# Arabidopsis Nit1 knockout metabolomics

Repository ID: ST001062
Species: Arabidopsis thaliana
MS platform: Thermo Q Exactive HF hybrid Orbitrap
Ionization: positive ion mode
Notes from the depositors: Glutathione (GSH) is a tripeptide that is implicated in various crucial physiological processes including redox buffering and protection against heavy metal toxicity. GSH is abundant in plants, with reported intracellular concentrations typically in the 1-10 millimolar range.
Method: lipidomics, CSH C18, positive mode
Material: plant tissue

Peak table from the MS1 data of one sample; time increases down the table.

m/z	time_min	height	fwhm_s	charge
135.117	10.71	4.3e5	2	-
562.536	10.72	8.7e5	4	1
880.792	10.76	4.3e6	3	1
131.163	10.76	2.6e6	14	-
997.800	10.76	2.2e6	5	1
747.609	10.76	1.5e6	2	1
885.747	10.76	7.9e5	2	1
279.141	10.76	5.6e5	121	-
824.771	10.76	5.0e5	3	-
850.786	10.76	4.9e5	2	1
825.775	10.76	4.6e5	2	-
613.572	10.76	4.5e5	3	-
902.819	10.79	5.3e5	6	1
876.803	10.82	4.5e5	7	1
830.776	10.82	4.3e5	4	1
302.145	10.87	2.9e6	52	-
424.794	10.87	1.1e6	5	2
414.270	10.87	1.0e6	13	-
579.294	10.87	4.4e5	7	1
214.071	10.89	4.9e5	11	-
411.786	10.91	9.7e5	5	2
983.821	10.92	9.1e5	4	1
928.834	10.92	5.9e5	4	1
701.622	10.92	5.7e5	4	1
978.865	10.94	2.4e6	4	1
908.823	10.95	2.6e6	3	1
868.828	10.95	1.0e6	4	-
939.913	10.95	7.9e5	3	1
890.763	10.95	6.6e5	4	1
1030.897	10.96	4.6e5	3	-
830.777	10.98	8.2e5	4	1
913.778	10.98	5.4e5	4	-
806.534	10.98	4.4e5	4	1
954.850	10.99	1.0e6	4	1
960.809	10.99	4.3e5	3	-
959.805	10.99	4.2e5	4	-
815.748	11.04	8.3e5	4	1
395.368	11.04	8.1e5	3	1
844.792	11.04	8.0e5	4	1
839.705	11.04	5.9e5	4	1
810.792	11.05	1.2e6	3	1
562.536	11.05	1.2e6	3	1
463.430	11.05	7.4e5	4	1
327.305	11.05	6.9e5	4	1
726.713	11.05	6.0e5	4	1
325.290	11.05	4.9e5	4	1
850.597	11.09	4.2e5	5	1
908.823	11.10	1.4e6	4	1
425.802	11.10	1.3e6	5	2
279.174	11.10	4.6e5	9	-
913.778	11.10	4.6e5	4	1
214.074	11.12	8.0e5	12	-
279.145	11.13	4.6e5	52	-
948.855	11.15	4.5e6	4	1
1025.831	11.15	2.5e6	7	1
823.731	11.15	1.9e6	4	-
397.383	11.15	1.7e6	3	1
747.609	11.15	1.3e6	6	1
562.536	11.15	8.9e5	4	1
953.810	11.15	8.6e5	4	1
1090.954	11.15	5.3e5	2	1
327.305	11.15	5.3e5	3	1
1000.850	11.20	8.7e5	3	1
808.551	11.20	9.4e5	5	1
404.779	11.20	9.1e5	4	2
214.109	11.20	4.2e5	18	-
226.952	11.24	1.0e6	54	-
858.808	11.25	8.0e5	4	1
130.161	11.28	5.8e5	11	-
722.683	11.28	3.4e6	4	1
910.839	11.28	2.7e6	4	1
727.638	11.28	2.1e6	5	1
1006.897	11.28	1.8e6	4	1
956.865	11.28	7.3e5	5	1
915.794	11.28	5.9e5	5	1
214.100	11.29	1.5e6	22	-
214.106	11.30	6.7e5	41	-
1011.852	11.31	4.9e5	5	1
413.802	11.32	6.6e5	5	2
846.808	11.33	6.5e5	4	1
317.115	11.34	8.1e5	20	-
130.162	11.36	5.0e5	3	-
903.795	11.37	6.8e5	3	1
898.839	11.38	2.2e6	3	1
858.808	11.38	1.4e6	4	1
863.763	11.38	4.4e5	4	1
910.839	11.41	1.4e6	4	1
915.794	11.41	4.4e5	4	1
130.162	11.41	4.3e5	2	-
784.550	11.42	1.2e6	5	1
392.779	11.43	9.5e5	4	2
846.808	11.45	1.5e6	3	1
545.509	11.45	1.5e6	4	1
851.763	11.45	9.4e5	3	1
279.146	11.46	4.4e5	12	-
981.842	11.48	3.4e6	4	1
681.635	11.48	8.1e5	4	-
682.638	11.48	5.9e5	4	-
425.802	11.49	5.2e5	5	2
886.839	11.51	7.0e5	4	-
216.923	11.52	9.3e5	53	-
545.509	11.54	8.4e5	4	1
141.001	11.56	4.6e6	86	-
236.073	11.56	1.7e6	41	-
413.267	11.59	4.1e6	27	-
209.081	11.59	2.4e6	3	1
191.071	11.59	1.7e6	4	-
1059.001	11.59	1.5e6	4	1
167.034	11.59	8.0e5	3	-
397.384	11.59	7.8e5	2	1
323.197	11.59	6.8e5	8	-
279.178	11.59	6.5e5	77	-
492.405	11.59	5.8e5	17	-
808.550	11.59	5.4e5	5	1
279.141	11.59	5.3e5	16	-
121.029	11.59	5.3e5	10	-
404.778	11.59	5.0e5	4	2
532.440	11.59	5.0e5	9	-
338.342	11.59	4.8e5	21	-
932.865	11.59	4.8e5	3	1
338.233	11.59	4.4e5	34	-
912.854	11.59	4.3e5	4	-
214.071	11.59	4.8e5	6	-
886.838	11.61	1.6e6	6	1
848.822	11.61	6.0e5	4	1
367.268	11.62	1.1e6	99	-
130.162	11.62	4.8e5	3	-
1035.930	11.62	4.5e5	4	-
1034.926	11.64	4.6e5	3	-
1016.918	11.65	9.7e5	3	1
360.836	11.65	8.6e5	6	-
179.180	11.65	5.9e5	3	-
257.227	11.66	3.6e6	4	1
135.117	11.66	3.4e6	5	1
149.133	11.66	2.3e6	4	-
219.211	11.66	2.1e6	4	1
189.164	11.66	2.0e6	3	1
259.242	11.66	1.9e6	3	1
287.274	11.66	1.9e6	3	1
247.242	11.66	1.5e6	4	-
217.195	11.66	1.5e6	3	-
313.289	11.66	1.5e6	4	-
215.180	11.66	1.5e6	4	-
133.101	11.66	1.4e6	3	-
285.258	11.66	1.2e6	5	-
201.164	11.66	9.2e5	3	-
245.227	11.66	8.6e5	3	-
163.148	11.66	8.4e5	3	-
271.242	11.66	8.2e5	3	-
299.274	11.66	7.5e5	2	-
175.148	11.66	4.4e6	5	-
181.171	11.66	3.8e6	4	-
707.672	11.66	3.2e6	3	1
203.180	11.66	3.0e6	4	1
386.378	11.66	2.9e6	3	1
181.176	11.66	2.4e6	4	2
181.422	11.66	2.0e6	4	-
229.195	11.66	1.9e6	4	-
233.227	11.66	1.9e6	4	-
273.258	11.66	1.5e6	4	-
367.402	11.66	1.4e6	3	-
181.427	11.66	1.3e6	4	-
205.195	11.66	1.3e6	5	-
301.289	11.66	1.1e6	3	-
751.708	11.66	9.4e5	4	-
737.696	11.66	9.2e5	2	1
193.195	11.66	8.6e5	5	-
131.086	11.66	7.5e5	3	-
145.101	11.66	7.3e5	2	-
367.337	11.66	7.3e5	3	-
159.117	11.66	6.5e5	2	-
447.348	11.67	6.5e5	6	-
367.415	11.68	6.6e5	5	-
304.211	11.68	9.8e5	4	-
724.757	11.69	1.6e6	5	1
745.627	11.69	1.0e6	5	1
360.826	11.69	9.7e5	5	-
378.185	11.69	8.4e5	5	-
241.195	11.69	6.3e5	5	-
181.673	11.69	5.8e5	4	-
165.164	11.69	4.6e5	1	-
378.173	11.70	7.5e5	5	-
261.258	11.70	6.5e5	3	-
836.823	11.72	8.8e5	2	1
886.839	11.73	2.4e6	3	1
812.581	11.73	5.2e5	2	1
413.802	11.73	4.8e5	2	-
279.153	11.73	8.7e5	7	-
926.871	11.75	4.0e6	3	1
981.912	11.75	1.2e6	4	-
952.886	11.75	7.8e5	3	1
931.826	11.75	5.6e5	3	1
681.635	11.76	1.4e6	4	1
698.661	11.76	6.2e5	3	1
983.858	11.77	3.1e6	3	1
216.923	11.77	6.9e5	14	-
226.952	11.77	6.4e5	15	-
279.146	11.79	5.0e5	8	-
392.779	11.79	7.3e5	5	2
914.870	11.80	3.1e6	3	1
545.509	11.80	1.0e6	3	1
874.840	11.80	1.0e6	3	1
784.550	11.80	1.0e6	3	1
879.795	11.80	5.1e5	3	1
919.825	11.81	5.5e5	3	1
413.267	11.81	2.9e6	13	1
966.902	11.84	8.6e5	4	1
908.866	11.84	5.5e5	4	1
279.174	11.86	4.7e5	16	-
317.115	11.86	4.6e5	13	-
132.138	11.89	7.3e5	20	-
874.839	11.89	5.2e5	3	1
1062.959	11.89	4.6e5	2	1
1049.905	11.89	1.2e6	3	1
324.217	11.89	6.4e5	14	-
824.824	11.89	5.5e5	2	1
749.697	11.89	5.1e5	3	1
980.782	11.91	6.9e5	2	2
1127.064	11.94	2.5e6	2	1
980.917	11.96	1.6e6	3	1
214.102	11.96	1.6e6	75	-
864.855	11.96	5.7e5	3	1
214.080	11.97	1.9e6	43	-
214.074	11.97	7.6e5	46	-
959.857	11.97	1.6e6	3	1
914.870	11.97	1.5e6	3	1
681.635	11.97	1.3e6	3	1
1017.289	11.97	7.5e5	2	2
698.662	11.97	5.6e5	3	1
369.352	11.98	9.7e5	5	1
619.618	11.98	7.4e5	2	1
1006.892	11.98	6.5e5	2	1
921.840	11.98	4.8e5	2	1
987.806	11.99	8.3e5	1	2
545.509	11.99	5.0e5	3	1
214.109	12.00	4.4e5	4	-
994.933	12.01	1.5e6	2	1
1054.299	12.02	2.1e6	2	2
1051.920	12.02	8.9e5	2	1
749.697	12.02	7.1e5	2	1
131.163	12.03	3.2e6	4	-
1024.816	12.03	1.0e6	2	2
149.016	12.04	4.9e5	4	-
902.870	12.05	6.3e5	3	1
1091.308	12.07	2.6e6	3	2
191.071	12.07	2.2e6	7	1
1061.326	12.07	1.2e6	1	2
397.383	12.07	8.3e5	2	-
532.440	12.07	6.9e5	44	-
209.081	12.07	2.3e6	7	-
1008.948	12.07	4.3e5	3	1
1128.317	12.08	2.9e6	2	-
1098.835	12.08	1.4e6	2	2
1195.126	12.08	5.8e5	2	1
947.858	12.08	5.7e5	2	-
613.572	12.08	5.7e5	3	1
896.674	12.08	5.5e5	2	1
448.841	12.08	4.8e5	2	2
942.902	12.09	4.8e6	2	1
982.933	12.09	3.0e6	3	1
892.886	12.09	2.6e6	2	1
619.619	12.09	4.5e5	2	1
130.161	12.10	7.6e5	26	-
1165.327	12.11	3.2e6	2	-
1048.981	12.11	8.6e5	2	1
132.138	12.11	7.8e5	12	-
1135.343	12.11	7.4e5	2	2
129.700	12.11	4.6e5	2	-
129.756	12.11	4.3e5	2	-
131.163	12.12	3.6e6	9	-
545.509	12.12	6.7e5	2	1
749.697	12.12	6.6e5	2	1
149.017	12.12	4.5e5	8	-
1027.920	12.12	4.4e5	2	-
984.947	12.12	2.3e6	3	1
1172.351	12.12	7.2e5	2	2
543.493	12.12	5.1e5	5	1
535.431	12.14	1.2e6	2	1
930.902	12.14	6.1e5	3	1
996.949	12.15	7.0e5	3	1
141.001	12.16	4.9e6	40	-
214.102	12.16	1.7e6	10	-
160.023	12.16	6.8e5	66	-
970.933	12.18	4.3e6	2	1
1010.964	12.18	2.4e6	2	1
920.917	12.18	9.3e5	1	-
397.383	12.18	8.2e5	3	1
613.572	12.18	6.6e5	2	1
681.634	12.18	4.2e5	2	-
159.031	12.19	1.1e6	67	-
960.948	12.20	1.1e6	2	1
1050.996	12.20	9.6e5	2	1
121.029	12.23	5.2e5	19	-
998.965	12.23	2.6e6	2	1
130.162	12.23	8.0e5	2	-
1065.011	12.23	4.3e5	2	1
1038.996	12.24	1.3e6	3	1
613.572	12.24	5.1e5	2	1
479.393	12.25	1.6e6	40	-
211.194	12.25	1.6e6	36	1
948.948	12.25	4.6e5	2	-
1079.027	12.25	6.6e5	2	1
149.017	12.25	4.4e5	9	-
397.384	12.27	4.6e5	3	-
850.619	12.28	5.6e5	2	1
131.163	12.28	3.8e6	11	-
1026.995	12.28	1.2e6	2	1
1067.028	12.29	2.7e6	2	1
492.405	12.29	1.3e6	28	-
225.210	12.29	1.1e6	36	-
338.342	12.29	7.8e5	43	-
1049.021	12.29	7.0e5	2	1
681.634	12.29	6.4e5	2	1
367.336	12.32	9.5e5	2	1
279.174	12.32	6.2e5	14	-
213.191	12.32	4.8e5	25	-
1077.053	12.32	4.8e5	2	-
149.017	12.33	7.8e5	10	-
214.106	12.33	7.4e5	32	-
214.071	12.33	4.6e5	19	-
1095.058	12.34	3.8e6	2	1
130.162	12.34	7.5e5	6	-
1135.090	12.35	5.5e5	2	-
1027.980	12.36	4.8e6	2	1
1049.962	12.36	4.6e6	2	1
659.635	12.36	4.1e6	2	1
1115.085	12.36	1.8e6	2	1
1129.100	12.36	5.5e5	2	1
149.030	12.36	5.2e5	11	-
279.145	12.37	6.1e5	21	-
1123.089	12.37	1.1e6	2	1
214.078	12.38	1.8e6	203	-
163.133	12.39	1.9e6	136	-
232.120	12.40	1.5e6	72	-
1151.120	12.42	1.2e6	2	1
209.081	12.43	3.2e6	4	1
131.163	12.44	4.6e6	13	-
380.280	12.44	2.1e6	39	-
367.268	12.45	2.4e6	42	-
149.018	12.48	8.0e5	7	-
214.034	12.48	4.6e5	28	-
191.071	12.49	3.1e6	8	1
167.034	12.49	1.4e6	18	-
144.175	12.49	1.2e6	60	-
121.029	12.49	6.5e5	24	-
149.030	12.49	5.3e5	12	-
283.275	12.49	5.0e5	25	-
419.316	12.49	4.9e5	15	-
151.028	12.49	4.8e5	13	-
214.148	12.53	4.5e5	18	-
130.161	12.55	8.1e5	5	-
279.174	12.56	7.7e5	10	-
279.141	12.58	9.3e5	58	-
149.017	12.58	7.6e5	12	-
149.018	12.58	5.4e5	2	-
281.165	12.59	2.3e6	57	-
159.011	12.59	1.8e6	46	-
130.050	12.59	4.7e5	9	-
371.241	12.59	4.7e5	7	-
149.030	12.60	4.2e5	10	-
214.109	12.63	5.9e5	19	-
236.072	12.64	2.9e6	25	-
352.249	12.64	1.1e6	32	-
132.138	12.64	1.1e6	31	-
338.233	12.64	8.1e5	26	-
265.144	12.64	6.8e5	18	-
149.031	12.64	6.2e5	6	-
381.284	12.64	5.7e5	33	-
131.163	12.66	4.3e6	2	1
277.911	12.67	5.4e5	17	-
150.027	12.67	4.5e6	3	1
323.197	12.68	1.2e6	23	-
579.294	12.68	5.6e5	3	1
206.894	12.68	5.6e5	2	-
435.323	12.68	5.3e5	5	-
216.923	12.69	2.4e6	3	-
156.113	12.69	2.1e6	9	-
218.920	12.69	9.0e5	3	-
352.898	12.70	9.4e5	3	-
129.102	12.70	8.4e5	13	-
247.167	12.70	2.9e6	3	1
871.575	12.70	2.4e6	2	-
317.115	12.70	2.4e6	3	1
430.914	12.70	2.2e6	2	-
362.927	12.70	2.1e6	2	-
498.902	12.70	1.4e6	2	-
294.939	12.70	1.1e6	2	-
158.964	12.70	1.1e6	3	-
420.886	12.70	1.1e6	2	-
566.890	12.70	8.7e5	2	-
488.873	12.70	7.2e5	2	-
252.046	12.70	7.2e5	10	-
429.241	12.70	6.9e5	3	1
634.877	12.70	6.6e5	1	-
556.861	12.70	6.0e5	2	-
624.848	12.70	5.6e5	1	-
692.836	12.70	5.3e5	1	-
178.095	12.70	4.4e5	3	-
242.121	12.71	2.3e6	4	1
258.098	12.71	1.6e6	4	-
